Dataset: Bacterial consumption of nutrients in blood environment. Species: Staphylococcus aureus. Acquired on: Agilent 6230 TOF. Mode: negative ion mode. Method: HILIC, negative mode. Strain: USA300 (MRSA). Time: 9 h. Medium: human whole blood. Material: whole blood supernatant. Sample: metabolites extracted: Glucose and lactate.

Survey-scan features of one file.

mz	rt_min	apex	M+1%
555.390	0.97	5.7e4	-
237.984	0.97	5.4e4	-
649.390	0.97	5.4e4	37
589.443	0.97	5.0e4	-
597.320	0.97	4.8e4	-
549.445	0.97	4.6e4	-
495.395	0.97	4.5e4	-
615.453	0.97	3.9e4	-
559.394	0.97	3.8e4	-
645.373	0.97	3.8e4	-
547.425	0.97	3.7e4	-
669.377	0.97	3.7e4	-
523.426	0.97	3.4e4	-
651.399	0.97	3.3e4	-
355.203	0.99	6.3e5	-
357.202	0.99	2.4e5	-
399.154	0.99	2.0e5	-
401.152	0.99	1.9e5	23
302.012	0.99	1.4e5	29
547.293	0.99	1.2e5	35
545.281	0.99	1.2e5	34
617.340	0.99	1.0e5	36
463.340	0.99	1.0e5	32
501.329	0.99	9.5e4	-
657.398	0.99	8.5e4	40
381.212	0.99	7.9e4	-
543.272	0.99	7.9e4	-
577.478	0.99	7.6e4	-
573.446	0.99	7.5e4	-
256.876	0.99	7.2e4	-
254.878	0.99	7.2e4	-
549.300	0.99	7.1e4	-
383.230	0.99	6.9e4	-
401.237	0.99	6.9e4	-
573.306	0.99	6.9e4	35
601.339	0.99	6.5e4	38
160.840	0.99	6.5e4	-
535.393	0.99	6.5e4	-
591.322	0.99	6.2e4	35
565.298	0.99	5.7e4	33
637.381	0.99	5.7e4	40
561.280	0.99	5.3e4	-
659.409	0.99	4.9e4	41
589.307	0.99	4.8e4	-
603.347	0.99	4.7e4	38
533.379	0.99	4.4e4	-
541.261	0.99	4.4e4	-
155.009	0.99	4.4e4	-
615.330	0.99	4.0e4	-
459.321	0.99	3.6e4	-
539.269	0.99	3.6e4	-
471.205	0.99	3.6e4	-
212.927	0.99	3.5e4	-
194.933	0.99	3.3e4	-
173.007	1.01	7.3e6	7
129.018	1.01	5.5e5	7
85.029	1.01	2.8e5	-
277.142	1.01	1.7e5	-
115.001	1.01	1.6e5	-
307.202	1.01	9.2e4	-
162.837	1.01	5.9e4	-
335.230	1.01	5.9e4	-
206.787	1.01	5.6e4	-
337.230	1.01	4.8e4	-
495.308	1.01	4.8e4	-
204.790	1.01	3.7e4	-
559.463	1.01	3.4e4	-
329.151	1.02	1.6e6	20
373.101	1.02	7.1e5	20
161.984	1.02	2.8e5	7
293.174	1.02	2.0e5	19
275.035	1.02	1.7e5	-
218.965	1.02	1.4e5	-
269.137	1.02	9.6e4	-
562.262	1.02	7.7e4	-
174.838	1.02	7.0e4	-
153.017	1.02	6.0e4	-
253.141	1.02	5.8e4	-
220.962	1.02	5.5e4	-
234.989	1.02	5.1e4	-
193.085	1.02	4.2e4	-
257.938	1.02	3.3e4	-
176.901	1.04	1.8e5	-
507.226	1.04	1.1e5	33
456.169	1.04	9.4e4	-
454.170	1.04	9.1e4	-
277.031	1.04	9.0e4	-
178.898	1.06	2.0e5	-
982.989	1.06	1.6e5	-
183.041	1.06	6.7e4	-
175.981	1.06	6.7e4	-
246.042	1.06	5.6e4	-
409.153	1.06	5.4e4	-
579.315	1.06	3.6e4	-
165.053	1.07	7.9e5	10
201.031	1.07	6.6e5	-
203.028	1.07	2.5e5	-
244.981	1.07	2.2e5	14
263.036	1.07	1.1e5	-
241.756	1.07	9.7e4	-
485.291	1.07	9.0e4	35
243.754	1.07	6.3e4	-
258.096	1.07	5.9e4	-
204.061	1.07	5.9e4	-
171.062	1.07	5.7e4	-
239.759	1.07	5.2e4	-
131.070	1.09	1.0e6	7
217.028	1.09	1.5e5	-
262.974	1.09	1.1e5	-
289.995	1.09	1.1e5	-
229.053	1.09	9.6e4	-
212.994	1.09	7.9e4	-
222.765	1.09	7.1e4	-
224.763	1.09	6.0e4	-
287.996	1.09	5.7e4	-
483.327	1.09	5.5e4	-
481.316	1.09	5.5e4	-
291.993	1.09	4.8e4	-
501.321	1.09	3.9e4	-
280.059	1.09	3.7e4	-
167.047	1.11	1.0e6	8
315.118	1.11	9.9e5	17
395.045	1.11	6.1e5	-
397.043	1.11	5.9e5	-
145.013	1.11	4.1e5	7
181.049	1.11	3.4e5	-
216.051	1.11	1.6e5	-
186.942	1.11	1.1e5	-
182.928	1.11	5.5e4	-
383.223	1.11	4.5e4	-
385.221	1.11	3.9e4	-
224.940	1.11	3.8e4	-
288.107	1.11	3.5e4	-
117.019	1.12	1.8e6	5
103.003	1.12	8.0e5	-
140.994	1.12	4.8e5	4
87.008	1.12	2.9e5	-
153.028	1.12	2.8e5	-
196.944	1.12	1.6e5	-
59.014	1.12	1.5e5	-
73.029	1.12	9.3e4	-
163.038	1.12	8.6e4	-
176.823	1.12	5.5e4	-
179.035	1.12	3.4e4	-
161.044	1.14	4.4e5	-
111.008	1.14	9.6e4	-
266.738	1.14	6.9e4	-
268.737	1.14	6.9e4	-
238.084	1.14	5.3e4	-
180.814	1.14	5.0e4	-
221.028	1.14	4.1e4	-
147.029	1.16	1.1e6	7
133.011	1.16	3.5e5	-
405.028	1.16	1.5e5	-
178.815	1.16	9.4e4	-
347.145	1.16	8.7e4	-
320.061	1.16	7.6e4	-
448.306	1.16	5.5e4	-
416.131	1.17	1.4e5	-
208.072	1.17	4.4e4	-
170.947	1.17	4.2e4	-
124.999	1.19	3.3e6	3
89.023	1.19	3.1e6	4
197.806	1.19	1.0e6	-
195.809	1.19	7.9e5	-
199.803	1.19	5.2e5	2
200.096	1.19	2.5e5	-
202.092	1.19	1.7e5	-
92.927	1.19	5.7e4	-
193.814	1.19	5.0e4	-
70.945	1.19	4.8e4	-
94.924	1.19	3.9e4	-
72.943	1.19	3.3e4	-
201.031	1.21	3.7e5	-
133.047	1.21	2.4e5	7
189.039	1.21	9.1e4	-
185.041	1.21	8.7e4	-
955.972	1.22	1.3e6	-
175.024	1.22	8.4e5	9
957.969	1.22	4.8e5	-
165.053	1.22	4.2e5	-
211.000	1.22	3.5e5	-
186.044	1.22	1.9e5	-
174.033	1.22	1.7e5	-
183.040	1.22	1.4e5	-
213.001	1.22	1.4e5	-
331.043	1.22	1.2e5	-
228.990	1.22	1.2e5	-
188.050	1.22	1.1e5	-
299.082	1.22	4.5e4	-
367.058	1.22	3.8e4	-
130.048	1.22	3.7e4	-
119.034	1.24	4.0e5	6
155.010	1.24	2.1e5	6
229.084	1.24	5.7e4	-
311.074	1.24	5.6e4	-
353.074	1.24	4.2e4	-
105.018	1.26	3.5e5	3
401.074	1.26	7.8e4	-
223.045	1.26	4.8e4	-
